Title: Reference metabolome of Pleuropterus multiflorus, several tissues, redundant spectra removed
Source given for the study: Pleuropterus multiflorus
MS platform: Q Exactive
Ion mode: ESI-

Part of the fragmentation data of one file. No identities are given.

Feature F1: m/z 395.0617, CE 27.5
60.9931 12
88.9880 100
89.9912 1

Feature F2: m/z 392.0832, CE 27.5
61.9883 100
123.0452 1
167.0349 5

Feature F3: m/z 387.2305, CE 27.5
56.1942 53
58.2308 54
61.9881 100
219.3161 56
228.5158 56
250.5193 55
269.7185 57

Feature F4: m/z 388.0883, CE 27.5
61.9883 100
69.9557 2

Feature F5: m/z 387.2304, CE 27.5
51.6551 39
61.9882 77
65.4834 42
81.1765 39
95.8088 35
98.1995 100
101.0405 39
148.2947 43
186.4153 34
214.0296 36
285.5652 38

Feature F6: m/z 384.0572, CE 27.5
59.0139 2
61.9883 100
71.0139 1

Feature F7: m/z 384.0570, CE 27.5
59.0138 2
61.9883 100

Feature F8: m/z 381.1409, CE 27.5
59.0139 1
59.9674 1
61.9883 1
74.9907 23
75.9622 2
78.9589 2
91.0221 45
92.0216 2
93.0013 11
143.0534 2
159.0846 100
160.0877 4
161.0638 9
365.1096 2

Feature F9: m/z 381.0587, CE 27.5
133.0937 7
140.0072 7
165.0186 12
181.0142 9
182.0221 81
183.0300 77
240.9154 6
270.1186 6
278.7964 6
345.0821 100
346.0860 12

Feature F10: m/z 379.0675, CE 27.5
59.0138 15
60.9930 18
61.9883 6
71.0138 3
88.9880 100
89.0243 4
89.9907 1
101.0242 2
109.0296 2
133.0291 5
135.0451 14
151.0398 2
161.0244 20
162.0285 1
179.0349 10
289.0706 4
341.0826 8
342.0906 2

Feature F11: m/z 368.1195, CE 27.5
61.9883 100
175.0249 1

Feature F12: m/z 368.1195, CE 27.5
61.9883 100
117.0197 1
151.0768 1
175.0248 2

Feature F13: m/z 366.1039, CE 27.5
59.0138 1
61.9883 100
117.0194 1
142.9990 1

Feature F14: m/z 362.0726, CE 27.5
59.0138 4
61.9883 100
71.0135 2
72.9931 3
78.9590 4
96.9697 3
119.0503 2
137.0243 2
163.0405 2
289.0730 1

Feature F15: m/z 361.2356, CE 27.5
59.0138 19
113.8939 1
279.2326 100
280.2368 11
361.2356 21

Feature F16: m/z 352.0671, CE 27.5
61.9883 100

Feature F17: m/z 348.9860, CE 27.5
61.9883 100
162.9848 2
206.9743 80
207.9753 6

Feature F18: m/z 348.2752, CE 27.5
59.0138 100
60.0172 1
192.0670 1
269.0450 4

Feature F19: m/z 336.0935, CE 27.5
61.9883 100
133.0292 2
161.0243 10
175.0247 2

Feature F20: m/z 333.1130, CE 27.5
303.0660 62
304.0699 6
333.1129 100

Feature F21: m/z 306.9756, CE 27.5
59.0138 1
61.9883 100
71.0138 2
161.9892 1
164.9638 61
165.9646 3
206.9743 25
207.9752 1
306.9752 23

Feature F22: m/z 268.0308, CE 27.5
61.9883 100
135.0314 2
136.0351 2

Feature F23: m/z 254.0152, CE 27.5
59.0138 3
61.9883 100
191.0565 1

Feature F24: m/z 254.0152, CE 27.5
59.0137 3
61.9883 100

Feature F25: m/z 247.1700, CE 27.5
71.0138 2
103.0399 1
184.0011 1
247.1701 100

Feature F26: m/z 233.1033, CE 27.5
59.0138 8
74.9906 8
93.0014 2
93.0345 1
118.9623 1
134.9940 7
136.9732 2
149.0095 68
150.0090 2
159.0845 2
161.0638 3
173.0453 1
215.0567 1
217.0720 93
218.0733 5
233.1033 100

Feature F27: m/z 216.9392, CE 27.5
60.9930 16
88.9880 100
126.9440 60

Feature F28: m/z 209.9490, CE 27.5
61.9883 100
209.9489 40

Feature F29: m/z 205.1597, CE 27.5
189.1282 1
205.1596 100

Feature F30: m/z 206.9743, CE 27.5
59.0138 2
61.9883 100
162.9843 1
206.9744 10

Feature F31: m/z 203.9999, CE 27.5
59.0138 3
60.0172 1
61.9883 100
203.9998 1

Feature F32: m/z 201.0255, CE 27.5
59.0138 100
157.0357 7
159.0150 2
201.0255 18

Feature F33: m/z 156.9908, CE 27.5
59.0138 100

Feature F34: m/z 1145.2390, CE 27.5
107.0139 8
121.0295 5
134.0373 5
151.0036 29
160.0165 10
175.0396 12
178.9985 14
243.0296 5
255.0298 15
271.0246 27
299.0197 5
300.0273 42
301.0349 74
345.0821 5
351.0724 4
459.0565 46
653.1141 100
654.1176 10

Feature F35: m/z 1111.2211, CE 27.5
125.0244 15
137.0243 6
141.0194 5
151.0036 9
153.0193 6
161.0244 5
165.0192 9
177.0194 4
181.0143 9
182.0220 86
183.0296 92
301.0351 29
345.0823 100
477.0671 21
481.0985 15
507.1143 13
633.1455 75
634.1482 5

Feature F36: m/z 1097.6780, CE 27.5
78.9590 5
78.9858 3
79.9573 5
80.9651 31
94.9808 8
122.9757 3
148.9913 3
152.9859 4
164.9861 6
225.0072 13
279.2326 100
280.2360 5
504.3093 77
505.3126 5
577.2682 50
578.2708 55
578.3442 3
579.2701 5

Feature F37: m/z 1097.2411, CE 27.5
125.0244 14
137.0244 6
141.0193 5
153.0192 6
161.0244 5
165.0192 8
177.0192 4
181.0141 8
182.0219 78
183.0296 82
195.0298 4
300.0275 5
345.0823 100
463.0877 4
481.0984 16
507.1140 14
633.1456 71
634.1490 6

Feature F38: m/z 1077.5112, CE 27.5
75.0087 7
85.0295 4
87.0087 3
89.0243 2
97.0295 3
101.0246 2
115.0038 3
129.0194 100
135.0299 14
171.1028 2
175.0246 7
209.1182 2
239.1284 3
247.0457 4
277.2171 4
397.1340 3
941.4730 2
943.4924 3

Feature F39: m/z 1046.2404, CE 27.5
83.0139 2
109.0295 3
111.0087 2
119.0502 8
137.0245 4
141.0192 3
153.0192 24
163.0401 7
165.0193 6
181.0143 40
182.0220 49
183.0297 57
207.0301 2
327.0718 54
345.0823 100
346.0854 4
491.1194 53
492.1214 3

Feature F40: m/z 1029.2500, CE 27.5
83.0139 4
111.0087 4
137.0244 8
141.0193 6
153.0193 12
165.0192 9
181.0142 19
182.0220 86
183.0296 94
195.0297 3
242.0580 3
327.0718 12
345.0823 100
346.0855 4
425.0721 7
683.1610 15
771.1644 5
1029.2501 8

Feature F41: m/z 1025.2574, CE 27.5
133.0295 1
135.0452 3
137.0244 2
141.0194 2
153.0193 2
161.0244 4
165.0192 4
179.0347 2
181.0142 3
182.0220 48
183.0296 55
184.0330 1
195.0299 2
345.0823 100
346.0854 4
507.1138 2
517.1346 3

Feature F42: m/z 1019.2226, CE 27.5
137.0244 2
141.0192 1
153.0194 2
165.0193 3
181.0141 3
182.0220 38
183.0297 47
195.0301 1
327.0712 2
345.0824 100
346.0855 4
491.1196 12

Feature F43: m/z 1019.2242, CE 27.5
83.0136 2
109.0295 3
119.0502 9
136.9880 2
137.0243 5
141.0195 2
153.0193 27
163.0399 8
165.0191 6
181.0142 43
182.0220 53
183.0297 57
207.0298 2
327.0719 54
345.0824 100
346.0857 4
491.1192 43
492.1228 3

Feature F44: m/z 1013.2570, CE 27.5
83.0138 2
99.0088 2
111.0088 2
137.0245 5
139.0036 2
141.0193 4
153.0193 8
165.0192 6
175.0249 3
181.0142 13
182.0220 70
183.0296 75
195.0298 2
327.0717 9
345.0823 100
346.0855 4
667.1663 9
1013.2566 3

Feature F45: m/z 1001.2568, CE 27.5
83.0139 1
111.0089 1
121.0294 1
137.0244 3
139.0037 1
141.0194 2
153.0193 3
165.0192 5
181.0141 5
182.0220 53
183.0296 55
184.0333 1
195.0296 2
327.0717 2
345.0822 100
346.0857 4
611.1767 1
655.1675 2
